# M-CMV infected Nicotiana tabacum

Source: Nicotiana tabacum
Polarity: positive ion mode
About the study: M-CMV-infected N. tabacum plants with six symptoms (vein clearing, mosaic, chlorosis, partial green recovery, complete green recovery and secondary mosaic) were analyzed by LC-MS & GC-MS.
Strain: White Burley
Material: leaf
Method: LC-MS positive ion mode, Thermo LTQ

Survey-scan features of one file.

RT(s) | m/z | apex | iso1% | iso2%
1 | 136.9 | 2.6e5 | - | -
1 | 154.9 | 2.6e5 | - | -
1 | 151.0 | 1.3e5 | - | -
1 | 182.8 | 9.3e4 | - | -
1 | 165.0 | 6.9e4 | - | -
32 | 156.2 | 1.1e5 | - | -
32 | 138.8 | 2.3e6 | - | -
32 | 136.8 | 1.1e6 | - | -
32 | 146.1 | 1.0e6 | 14 | -
32 | 119.0 | 2.9e5 | - | -
32 | 219.9 | 2.7e5 | - | -
32 | 184.6 | 2.3e5 | - | -
32 | 89.0 | 2.3e5 | - | -
32 | 178.9 | 1.4e5 | - | -
32 | 248.9 | 1.3e5 | - | -
32 | 135.0 | 1.3e5 | - | -
32 | 180.1 | 1.1e5 | - | -
32 | 246.9 | 8.7e4 | - | -
32 | 167.8 | 6.9e4 | - | -
32 | 221.9 | 6.4e4 | - | -
33 | 234.7 | 5.7e5 | 19 | -
33 | 166.1 | 4.6e5 | - | -
33 | 152.0 | 4.0e5 | - | -
33 | 232.8 | 2.9e5 | - | -
33 | 248.2 | 7.9e4 | - | -
33 | 250.7 | 1.4e5 | - | -
33 | 194.1 | 8.7e4 | - | -
34 | 166.8 | 1.9e6 | - | -
34 | 138.2 | 6.4e5 | - | -
34 | 164.8 | 4.7e5 | - | -
34 | 133.0 | 1.8e5 | - | -
34 | 184.0 | 9.8e4 | - | -
34 | 122.9 | 5.4e6 | 14 | 14
34 | 150.9 | 2.3e6 | - | -
34 | 218.8 | 9.6e5 | - | -
34 | 105.0 | 6.9e5 | 15 | 16
34 | 120.9 | 6.2e5 | - | -
34 | 152.8 | 6.1e5 | - | -
34 | 180.8 | 3.8e5 | - | -
34 | 220.9 | 3.1e5 | - | -
